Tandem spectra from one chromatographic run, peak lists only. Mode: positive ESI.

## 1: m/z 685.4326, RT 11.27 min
(685.4274,999)

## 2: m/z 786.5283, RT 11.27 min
(122.0966,214)
(124.0863,999)
(125.0881,46)
(146.9804,102)
(184.0716,181)
(495.2611,106)
(551.3254,213)
(552.3237,70)
(577.5064,52)
(578.5271,35)
(599.4973,61)
(600.4997,49)
(607.3813,317)
(608.3859,119)
(663.4438,356)
(664.4492,158)
(665.4473,32)
(723.4827,90)
(724.4859,89)
(782.5593,89)
(783.5677,61)
(784.5629,39)

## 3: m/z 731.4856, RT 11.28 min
(685.4313,67)
(686.4304,684)
(687.4342,999)
(688.4373,248)
(689.4423,52)

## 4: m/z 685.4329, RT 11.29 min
(685.4272,999)

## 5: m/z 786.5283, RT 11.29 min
(122.0958,192)
(124.0861,999)
(125.0898,73)
(146.9799,51)
(184.0726,387)
(495.2560,71)
(551.3259,130)
(552.3231,78)
(578.5213,45)
(599.4950,92)
(600.4937,58)
(607.3817,256)
(608.3922,149)
(645.4727,70)
(663.4454,417)
(664.4501,173)
(723.4796,115)
(724.4913,78)
(743.4583,43)
(782.5604,250)
(783.5615,141)
(784.5661,57)

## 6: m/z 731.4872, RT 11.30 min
(184.0720,42)
(685.4282,39)
(686.3657,20)
(686.4315,754)
(687.4327,999)
(688.4384,178)
(689.4290,24)
(729.4692,20)

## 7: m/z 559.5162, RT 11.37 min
(107.9646,70)
(226.9502,63)
(245.1146,42)
(334.2400,49)
(365.1580,47)
(393.1865,54)
(421.2188,53)
(559.5130,999)

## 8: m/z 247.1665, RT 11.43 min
(107.0583,54)
(124.0870,999)
(125.0905,125)
(148.0875,195)
(149.0886,54)

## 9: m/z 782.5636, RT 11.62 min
(86.0967,138)
(123.0415,57)
(146.9805,875)
(184.0715,487)
(216.9236,61)
(235.0881,57)
(309.1658,57)
(484.1875,53)
(577.5100,278)
(578.5194,69)
(599.4930,464)
(600.4996,161)
(601.4975,161)
(607.3958,59)
(641.5032,87)
(646.4727,77)
(723.4826,808)
(724.4746,150)
(725.4827,55)
(779.4641,59)
(779.5015,107)
(782.5572,999)

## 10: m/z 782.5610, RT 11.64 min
(86.0956,68)
(120.9672,62)
(122.0968,109)
(146.9803,747)
(184.0714,401)
(216.9172,69)
(237.1101,68)
(311.1486,71)
(369.1808,58)
(425.2169,77)
(435.1942,66)
(467.2594,59)
(577.5163,151)
(578.5127,252)
(599.4915,525)
(600.4926,169)
(601.5011,65)
(645.4897,128)
(723.4807,460)
(724.4888,310)
(780.5119,93)
(782.5549,999)

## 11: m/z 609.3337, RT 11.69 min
(80.9460,63)
(103.0132,56)
(181.0822,63)
(196.8653,59)
(216.9431,52)
(226.9424,55)
(261.0890,50)
(267.1147,73)
(311.1420,67)
(367.1680,54)
(568.9544,61)
(606.4056,56)
(607.3295,73)
(609.3326,999)

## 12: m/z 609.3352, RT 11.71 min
(80.9475,73)
(90.9740,67)
(123.0420,71)
(132.9874,70)
(295.1544,49)
(351.1653,43)
(607.3104,122)
(609.3297,999)

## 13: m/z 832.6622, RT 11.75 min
(123.0396,41)
(209.0761,40)
(218.9167,41)
(295.1467,50)
(383.8260,33)
(477.9185,35)
(832.6504,999)

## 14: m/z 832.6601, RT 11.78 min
(86.0955,70)
(115.0743,43)
(146.9821,101)
(213.9640,41)
(223.0872,35)
(533.2404,38)
(541.2296,35)
(550.9890,40)
(627.5355,38)
(650.5148,37)
(651.5197,39)
(694.9636,36)
(773.5101,45)
(775.4955,59)
(832.6522,999)

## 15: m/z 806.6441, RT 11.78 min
(80.9481,58)
(146.9788,39)
(184.0715,149)
(216.9203,66)
(256.8220,49)
(264.2649,78)
(311.1395,42)
(625.5053,134)
(630.5991,51)
(749.5046,104)
(751.5013,42)
(793.6689,53)
(806.6324,999)

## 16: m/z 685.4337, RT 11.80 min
(107.9643,26)
(123.0431,30)
(195.0958,21)
(197.0766,32)
(210.1152,20)
(226.9516,24)
(297.1190,20)
(317.1998,35)
(437.1825,24)
(683.3076,22)
(683.3640,27)
(683.4392,43)
(683.6047,36)
(685.4261,999)

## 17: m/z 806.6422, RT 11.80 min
(184.0781,70)
(194.0841,43)
(230.9347,36)
(237.1097,45)
(465.0762,38)
(583.0094,33)
(604.0645,30)
(625.5081,55)
(749.4963,64)
(750.5057,35)
(806.6347,999)

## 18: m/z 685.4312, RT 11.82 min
(83.0599,21)
(111.1153,20)
(137.0559,23)
(158.9651,26)
(177.0915,27)
(217.0833,23)
(232.0507,21)
(247.1674,26)
(397.1851,22)
(409.1765,20)
(409.2239,26)
(683.3562,26)
(683.6225,33)
(685.4232,999)

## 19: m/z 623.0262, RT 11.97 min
(158.9612,107)
(177.0855,128)
(205.0394,107)
(209.0747,130)
(277.8976,145)
(292.9448,115)
(331.9467,118)
(375.0160,118)
(393.9655,250)
(395.9598,186)
(413.9677,143)
(414.9927,107)
(415.9745,197)
(455.9863,167)
(475.9853,173)
(477.9806,183)
(539.9967,961)
(540.9960,118)
(558.0059,350)
(621.3123,132)
(621.3780,122)
(623.0206,999)

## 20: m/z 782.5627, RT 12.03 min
(86.0967,61)
(132.9881,32)
(146.9810,497)
(184.0718,591)
(226.9483,48)
(237.1104,51)
(265.2447,36)
(467.2501,29)
(577.5110,194)
(578.5254,93)
(599.4911,322)
(600.5009,173)
(601.4996,61)
(617.5054,35)
(645.4802,72)
(722.5345,41)
(723.4813,499)
(724.4879,183)
(725.4935,38)
(743.4572,71)
(780.5433,57)
(782.5558,999)

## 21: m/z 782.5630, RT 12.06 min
(86.0966,100)
(146.9797,551)
(147.9812,32)
(164.0785,30)
(184.0716,796)
(216.9195,48)
(577.5095,237)
(578.5074,73)
(597.4717,36)
(599.4944,483)
(600.4908,121)
(601.4938,32)
(623.5147,34)
(645.4747,71)
(646.4799,60)
(722.5347,32)
(723.4814,589)
(724.4885,296)
(725.4881,69)
(743.4488,60)
(780.5362,36)
(782.5565,999)

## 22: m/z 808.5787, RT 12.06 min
(86.0956,31)
(124.9976,23)
(146.9806,158)
(167.9784,21)
(181.1224,21)
(184.0723,999)
(185.0773,60)
(216.9201,29)
(603.5292,34)
(625.5086,136)
(626.5173,62)
(626.5696,24)
(629.5389,23)
(749.4928,126)
(749.5659,23)
(750.5044,88)
(750.5582,37)
(751.5158,44)
(806.5533,34)
(808.5757,255)

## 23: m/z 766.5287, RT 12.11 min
(91.0540,34)
(95.0856,49)
(184.0721,282)
(185.0751,45)
(239.2368,47)
(313.2718,38)
(354.2717,27)
(385.2716,26)
(623.4954,999)
(624.4983,463)
(625.5079,132)
(626.5035,24)
(707.4872,40)

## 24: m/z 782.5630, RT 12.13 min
(86.0960,90)
(146.9810,336)
(164.0065,38)
(184.0720,999)
(185.0756,41)
(577.5123,143)
(578.5128,61)
(598.5436,28)
(599.4925,298)
(600.4955,130)
(601.4930,20)
(623.4867,27)
(645.4788,81)
(646.4786,21)
(711.5264,20)
(722.5328,89)
(723.4811,354)
(724.4872,172)
(725.4917,52)
(743.4470,51)
(780.5408,32)
(782.5546,682)

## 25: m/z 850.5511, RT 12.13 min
(86.0965,33)
(90.9749,30)
(146.9812,96)
(184.0693,44)
(226.9503,70)
(336.9258,30)
(362.9225,29)
(577.5198,37)
(599.4956,75)
(600.4981,66)
(652.4593,44)
(653.4534,37)
(711.5312,39)
(712.5321,33)
(722.5470,34)
(723.4802,290)
(724.4875,82)
(780.5415,45)
(781.6116,84)
(782.5563,999)
(783.5625,451)
(784.5635,154)

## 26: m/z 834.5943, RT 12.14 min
(86.0968,148)
(146.9816,483)
(184.0722,878)
(226.9481,337)
(362.9220,138)
(430.9031,227)
(577.5079,237)
(649.5071,211)
(651.5238,596)
(652.5283,182)
(652.5905,221)
(653.5961,145)
(773.5016,309)
(774.5085,129)
(774.5630,165)
(775.5143,440)
(776.5133,235)
(776.5815,404)
(777.5874,199)
(831.6284,181)
(832.5704,669)
(834.5848,999)

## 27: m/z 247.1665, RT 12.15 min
(66.0339,37)
(83.0609,79)
(107.0604,123)
(124.0868,999)
(125.0897,74)
(148.0859,187)
(165.1126,43)

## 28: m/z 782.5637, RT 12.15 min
(86.0970,99)
(146.9811,498)
(147.9849,29)
(184.0725,751)
(226.9516,25)
(467.2484,27)
(577.5153,196)
(578.5176,74)
(598.5433,52)
(599.4929,457)
(600.4969,151)
(601.4994,38)
(645.4829,29)
(652.4631,34)
(711.5322,27)
(721.4683,26)
(722.5368,101)
(723.4857,538)
(724.4878,207)
(725.4913,75)
(780.5416,29)
(782.5582,999)

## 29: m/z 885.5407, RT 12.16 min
(200.9521,31)
(203.0536,29)
(226.9508,134)
(283.0171,999)
(284.0197,73)
(285.0230,33)
(336.9275,48)
(362.9224,67)
(420.8802,34)
(430.9081,36)
(603.5331,154)
(604.5350,39)
(625.5136,67)
(627.5217,67)
(628.5327,47)
(629.5376,63)
(723.4880,31)
(821.6364,42)
(881.5038,99)
(882.5101,50)
(883.4778,31)
(885.5341,372)

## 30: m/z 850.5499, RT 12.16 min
(146.9795,36)
(158.9631,23)
(184.0731,46)
(226.9521,94)
(362.9214,69)
(378.9079,29)
(379.9063,24)
(430.9050,28)
(447.9040,24)
(577.5154,29)
(599.4927,84)
(600.5005,25)
(711.5368,31)
(722.5314,42)
(723.4828,200)
(724.4927,86)
(725.4915,38)
(780.5444,35)
(781.6090,113)
(782.5570,999)
(783.5610,356)
(784.5720,93)

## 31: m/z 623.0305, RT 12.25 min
(214.9190,77)
(289.9445,65)
(336.9493,40)
(351.9536,73)
(393.9727,93)
(413.9789,88)
(415.9700,91)
(455.9887,97)
(476.0002,100)
(477.9900,267)
(540.0058,814)
(541.0089,92)
(558.0155,136)
(559.0178,42)
(623.0309,999)

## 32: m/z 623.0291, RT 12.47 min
(289.9441,45)
(331.9539,75)
(333.9567,37)
(351.9575,41)
(373.9681,40)
(393.9708,114)
(413.9763,75)
(415.9724,90)
(455.9870,130)
(457.9828,38)
(475.9953,161)
(477.9909,318)
(478.9887,38)
(540.0064,786)
(541.0115,100)
(558.0137,244)
(559.0206,40)
(623.0325,999)

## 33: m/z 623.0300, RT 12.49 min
(331.9531,40)
(351.9630,64)
(393.9698,138)
(413.9776,69)
(415.9725,88)
(455.9865,93)
(457.9838,58)
(475.9926,141)
(477.9890,251)
(478.9872,42)
(540.0054,755)
(541.0131,95)
(558.0162,234)
(623.0317,999)

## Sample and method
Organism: Homo sapiens
Acquired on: maXis
Material: blood serum
Clinical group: inflammatory bowel disease
Dataset: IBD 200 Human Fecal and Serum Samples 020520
